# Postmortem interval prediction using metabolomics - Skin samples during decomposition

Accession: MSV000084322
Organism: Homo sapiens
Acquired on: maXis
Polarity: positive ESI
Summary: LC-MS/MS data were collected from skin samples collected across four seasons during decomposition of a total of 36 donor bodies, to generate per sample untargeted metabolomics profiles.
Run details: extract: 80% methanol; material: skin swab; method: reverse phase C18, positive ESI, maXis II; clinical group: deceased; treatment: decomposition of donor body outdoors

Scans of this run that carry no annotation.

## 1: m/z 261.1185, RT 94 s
[97.0152,46]
[131.0882,46]
[151.0175,46]
[198.1613,46]
[201.0244,100]
[255.1280,46]

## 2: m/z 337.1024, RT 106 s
[95.8024,11]
[337.1048,100]

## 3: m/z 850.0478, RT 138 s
[245.9302,34]
[247.9230,22]
[523.2931,19]
[583.9662,22]
[675.9940,29]
[737.1951,21]
[807.9769,81]
[808.0122,100]
[808.9758,31]
[850.0456,82]

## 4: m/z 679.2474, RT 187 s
[307.1537,5]
[315.1796,5]
[337.1083,31]
[338.1124,9]
[365.0394,5]
[365.1369,100]
[366.1382,37]
[367.1463,5]
[367.2125,5]
[495.1962,4]

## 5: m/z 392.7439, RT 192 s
[87.0387,25]
[89.0601,100]
[133.0881,36]
[159.0821,39]
[177.1036,100]
[187.0838,25]
[189.1259,26]
[196.1311,27]
[197.0492,30]
[221.1358,28]

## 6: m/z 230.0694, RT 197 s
[105.0314,89]
[106.0357,17]
[149.0521,21]
[150.0628,100]
[151.0670,19]
[178.9869,21]
[212.0874,27]
[212.1146,27]
[215.0215,75]
[230.0732,56]

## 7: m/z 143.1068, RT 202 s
[97.1048,27]
[125.0933,49]
[129.0275,38]
[143.1090,100]

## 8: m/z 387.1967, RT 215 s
[171.1016,10]
[221.1151,10]
[226.1827,11]
[233.1497,10]
[265.0504,14]
[283.0338,12]
[285.0646,14]
[363.2256,10]
[385.1451,14]
[387.2000,100]

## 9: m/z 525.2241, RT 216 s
[133.0873,6]
[149.0011,5]
[149.0603,100]
[150.0487,6]
[150.0662,11]
[181.0514,7]
[295.1965,4]
[299.1495,5]
[315.0838,6]
[315.1137,13]

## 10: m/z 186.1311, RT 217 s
[107.0521,50]
[118.9124,51]
[121.1057,52]
[123.1213,70]
[154.9280,87]
[154.9448,80]
[163.0894,44]
[163.1105,96]
[181.1049,61]
[186.1324,100]

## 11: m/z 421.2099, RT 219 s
[98.9651,25]
[98.9848,100]
[149.0465,23]
[206.0899,13]
[211.1011,22]
[211.1132,24]
[265.0999,13]
[321.1806,15]
[385.2100,14]
[419.2381,13]

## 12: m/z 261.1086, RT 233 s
[91.0565,22]
[97.1076,12]
[107.0792,22]
[198.1914,27]
[199.1862,14]
[211.0717,14]
[225.1052,10]
[243.1617,19]
[259.2362,6]
[261.1063,100]

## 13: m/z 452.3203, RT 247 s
[170.1533,100]
[171.1585,8]
[326.2112,3]
[452.3216,39]

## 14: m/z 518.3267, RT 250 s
[87.0485,3]
[169.0554,3]
[176.0499,3]
[177.1016,3]
[179.1178,3]
[249.1458,3]
[281.1453,3]
[349.1591,3]
[486.2607,3]
[518.3272,100]

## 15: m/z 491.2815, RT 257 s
[209.1206,18]
[245.1339,100]
[265.1393,32]
[283.0951,19]
[331.1787,18]
[337.0916,21]
[355.1759,44]
[471.2241,36]
[473.1266,18]
[475.2560,25]

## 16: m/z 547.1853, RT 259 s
[103.0777,7]
[204.9246,7]
[233.0693,19]
[241.1050,7]
[299.1298,7]
[307.1488,9]
[337.1017,100]
[337.9942,9]
[338.1072,14]
[513.3178,10]

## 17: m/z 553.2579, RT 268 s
[139.0737,12]
[142.0846,11]
[149.0598,100]
[150.0583,16]
[150.0720,13]
[241.1402,13]
[315.1250,30]
[365.1195,14]
[404.2672,14]
[551.2661,12]

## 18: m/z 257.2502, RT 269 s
[98.9865,78]
[101.0097,27]
[101.0606,32]
[105.0193,32]
[119.0454,40]
[163.0810,100]
[167.0691,34]
[172.1443,29]
[176.1575,27]
[239.1042,40]

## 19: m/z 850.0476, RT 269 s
[91.0457,19]
[241.1417,17]
[271.1158,18]
[563.9867,18]
[675.9940,25]
[807.9678,70]
[808.0066,100]
[809.0281,36]
[831.3965,18]
[847.4237,17]

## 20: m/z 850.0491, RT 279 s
[122.1070,12]
[179.1065,16]
[243.9350,13]
[339.1656,17]
[391.2314,12]
[675.9751,16]
[807.9066,21]
[808.0103,100]
[808.9853,14]
[809.0240,15]

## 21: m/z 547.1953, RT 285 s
[213.1136,9]
[233.0772,17]
[234.0331,6]
[254.2338,6]
[330.2841,6]
[337.1042,100]
[338.1073,20]
[339.1276,6]
[427.2841,6]
[545.3326,15]

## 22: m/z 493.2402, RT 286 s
[146.0468,30]
[179.1878,28]
[198.1531,33]
[198.1813,97]
[269.1228,28]
[285.0424,31]
[326.2008,32]
[349.1620,34]
[463.0388,30]
[493.2370,100]

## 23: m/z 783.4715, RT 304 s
[93.0712,6]
[171.1389,8]
[333.0674,7]
[355.1992,11]
[451.1046,7]
[481.1987,6]
[781.2812,24]
[781.3316,31]
[781.3928,7]
[783.4601,100]

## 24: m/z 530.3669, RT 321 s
[93.0713,70]
[123.0465,68]
[125.1012,69]
[137.0576,84]
[199.1678,79]
[233.0682,62]
[247.0609,62]
[356.2897,73]
[395.1839,100]
[445.2669,95]

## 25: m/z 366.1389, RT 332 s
[98.9609,13]
[98.9835,34]
[109.1047,13]
[111.1217,10]
[155.1392,24]
[156.1517,24]
[157.1410,10]
[214.1736,10]
[249.1120,10]
[366.1440,100]

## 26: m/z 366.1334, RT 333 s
[81.0696,14]
[98.9784,77]
[104.0638,13]
[127.1153,12]
[141.0928,16]
[155.1403,37]
[330.0566,14]
[349.1985,15]
[349.2318,16]
[366.1348,100]

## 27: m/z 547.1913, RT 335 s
[133.0892,8]
[183.1778,8]
[227.2046,10]
[233.0703,12]
[303.0855,6]
[337.0304,10]
[337.1057,100]
[338.1089,24]
[471.2676,7]
[545.2740,8]

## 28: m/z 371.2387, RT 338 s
[95.0904,8]
[125.0974,7]
[133.0873,8]
[155.1358,12]
[161.0683,8]
[177.1166,13]
[199.1687,100]
[200.1771,9]
[251.0771,7]
[371.2386,25]

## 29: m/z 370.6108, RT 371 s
[105.0345,67]
[107.0730,34]
[163.0096,24]
[163.0430,38]
[163.0743,100]
[189.1143,26]
[237.0112,29]
[311.0488,31]
[324.3019,24]
[368.1443,46]

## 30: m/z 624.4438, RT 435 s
[163.0765,5]
[171.1371,100]
[172.1100,5]
[172.1443,13]
[255.2294,9]
[256.2187,8]
[324.2080,4]
[621.4147,7]
[622.0356,11]
[622.3533,6]

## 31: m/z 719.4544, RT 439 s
[171.1362,19]
[227.2038,16]
[263.2361,16]
[289.1371,16]
[337.2000,34]
[365.1360,45]
[373.2424,31]
[716.4955,27]
[717.4690,25]
[719.4521,100]

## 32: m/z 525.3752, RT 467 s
[109.1066,7]
[187.0977,7]
[189.1676,6]
[212.0992,7]
[217.1587,7]
[227.1787,6]
[267.1196,7]
[523.2913,14]
[523.3613,74]
[525.3716,100]

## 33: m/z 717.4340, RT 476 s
[98.9861,11]
[163.0752,14]
[283.2477,7]
[337.1034,100]
[338.1089,21]
[559.2780,8]
[715.3987,9]
[715.4457,8]
[715.4982,10]
[715.5190,10]

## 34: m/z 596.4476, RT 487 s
[133.1061,4]
[222.1431,4]
[227.1981,7]
[311.2450,4]
[311.2903,16]
[312.2939,13]
[399.3812,4]
[593.4940,7]
[593.9176,4]
[596.4500,100]

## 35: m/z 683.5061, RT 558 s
[99.0799,11]
[117.0891,13]
[173.1532,18]
[175.1244,9]
[227.1887,8]
[233.1670,7]
[304.2472,8]
[453.3288,7]
[681.5706,8]
[683.5047,100]

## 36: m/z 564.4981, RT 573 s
[226.1739,30]
[226.2150,100]
[227.2178,38]
[302.2401,22]
[302.2708,93]
[321.2169,16]
[321.2795,87]
[322.2883,27]
[561.4962,15]
[564.4987,63]

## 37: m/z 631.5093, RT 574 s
[199.1638,4]
[227.1994,100]
[228.2024,15]
[255.2308,97]
[256.2362,23]
[283.2559,9]

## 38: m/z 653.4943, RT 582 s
[222.1106,6]
[256.2419,19]
[282.2875,7]
[337.1026,88]
[338.1077,34]
[506.5034,7]
[564.4835,7]
[650.5240,10]
[650.5728,9]
[653.4900,100]

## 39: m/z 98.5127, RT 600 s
[86.0074,76]
[86.9920,100]
[87.0086,80]
[88.9553,58]
[89.0037,54]
[89.9149,41]
[97.0037,73]
